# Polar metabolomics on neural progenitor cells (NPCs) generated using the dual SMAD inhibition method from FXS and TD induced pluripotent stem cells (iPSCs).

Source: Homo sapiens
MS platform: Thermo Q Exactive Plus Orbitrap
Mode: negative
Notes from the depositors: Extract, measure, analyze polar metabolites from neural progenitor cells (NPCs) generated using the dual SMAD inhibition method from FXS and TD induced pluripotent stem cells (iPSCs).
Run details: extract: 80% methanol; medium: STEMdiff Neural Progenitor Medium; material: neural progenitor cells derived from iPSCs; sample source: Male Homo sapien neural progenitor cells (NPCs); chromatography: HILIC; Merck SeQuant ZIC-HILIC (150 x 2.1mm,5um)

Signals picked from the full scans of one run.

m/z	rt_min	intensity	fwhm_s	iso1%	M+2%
158.046	14.88	8.2e5	60	-	-
176.046	14.88	8.2e5	101	-	-
184.062	14.88	7.9e5	82	-	-
147.030	14.88	7.7e5	82	-	-
203.057	14.88	7.6e5	53	-	-
174.066	14.88	7.3e5	65	-	-
132.019	14.88	6.9e5	32	-	-
135.019	14.88	6.5e5	22	-	-
158.035	14.88	6.2e5	20	-	-
200.057	14.88	5.9e5	59	-	-
177.041	14.88	5.7e5	59	-	-
159.030	14.88	5.5e5	23	-	-
149.035	14.88	5.5e5	20	-	-
199.062	14.88	5.5e5	39	-	-
210.078	14.88	5.4e5	42	-	-
200.094	14.88	5.3e5	104	-	-
196.062	14.88	5.3e5	43	-	-
203.093	14.88	5.3e5	132	-	-
213.089	14.88	5.3e5	20	-	-
176.057	14.88	5.1e5	20	-	-
162.030	14.88	5.0e5	20	-	-
218.068	14.88	5.0e5	19	-	-
204.088	14.88	4.9e5	94	-	-
190.061	14.88	4.7e5	62	-	-
183.067	14.88	4.6e5	65	-	-
172.051	14.88	4.5e5	19	-	-
212.094	14.88	4.4e5	132	-	-
176.082	14.88	4.3e5	68	-	-
142.040	14.88	4.2e5	20	-	-
143.035	14.88	4.2e5	20	-	-
199.073	14.88	4.1e5	43	-	-
189.041	14.88	4.1e5	84	-	-
158.071	14.88	3.9e5	111	-	-
185.046	14.88	3.8e5	59	-	-
180.041	14.88	3.8e5	65	-	-
211.073	14.88	3.8e5	43	-	-
213.078	14.88	3.6e5	42	-	-
220.084	14.88	3.5e5	10	-	-
219.088	14.88	3.5e5	53	-	-
207.088	14.88	3.4e5	40	-	-
155.035	14.88	3.4e5	22	-	-
178.072	14.88	3.4e5	42	-	-
170.046	14.88	3.3e5	20	-	-
192.077	14.88	3.3e5	55	-	-
117.045	14.88	3.2e5	91	-	-
212.057	14.88	3.2e5	43	-	-
215.057	14.88	3.2e5	10	-	-
239.105	14.88	3.1e5	27	-	-
136.014	14.88	3.1e5	20	-	-
174.041	14.88	3.0e5	20	-	-
115.029	14.88	3.0e5	39	-	-
206.068	14.88	3.0e5	22	-	-
215.093	14.88	2.9e5	105	-	-
215.068	14.88	2.9e5	20	-	-
194.056	14.88	2.8e5	42	-	-
139.014	14.88	2.8e5	102	-	-
149.082	14.88	2.7e5	42	-	-
218.104	14.88	2.6e5	43	-	-
135.038	14.88	2.6e5	22	-	-
201.089	14.88	2.6e5	45	-	-
187.073	14.88	2.5e5	85	-	-
186.041	14.88	2.5e5	22	-	-
216.052	14.88	2.4e5	42	-	-
181.072	14.88	2.4e5	20	-	-
192.041	14.88	2.3e5	22	-	-
168.077	14.88	2.3e5	84	-	-
207.052	14.88	2.3e5	20	-	-
197.083	14.88	2.2e5	19	-	-
108.032	14.88	2.1e5	66	-	-
186.067	14.88	2.1e5	20	-	-
192.088	14.88	2.1e5	17	-	-
132.031	14.88	2.1e5	7	-	-
256.084	14.88	2.0e5	29	-	-
172.070	14.88	1.9e5	66	-	-
165.066	14.88	1.9e5	35	-	-
96.044	14.88	1.9e5	14	-	-
201.041	14.88	1.9e5	46	-	-
148.014	14.88	1.9e5	29	-	-
192.052	14.88	1.8e5	12	-	-
154.025	14.88	1.8e5	50	-	-
96.019	14.88	1.8e5	20	-	-
106.036	14.88	1.8e5	12	-	-
171.030	14.88	1.8e5	19	-	-
208.072	14.88	1.7e5	25	-	-
206.057	14.88	1.7e5	29	-	-
219.052	14.88	1.6e5	20	-	-
170.071	14.88	1.6e5	10	-	-
238.085	14.88	1.5e5	22	-	-
215.105	14.88	1.5e5	16	-	-
185.057	14.88	1.4e5	14	-	-
244.120	14.88	1.3e5	9	-	-
270.111	14.88	1.3e5	44	-	-
269.080	14.88	1.3e5	45	-	-
260.116	14.88	1.2e5	45	-	-
226.073	14.89	4.2e5	43	-	-
242.105	14.89	3.2e5	65	-	-
257.079	14.89	2.2e5	19	-	-
224.094	14.89	2.0e5	124	-	-
268.096	14.89	1.7e5	29	-	-
230.068	14.91	4.1e5	17	-	-
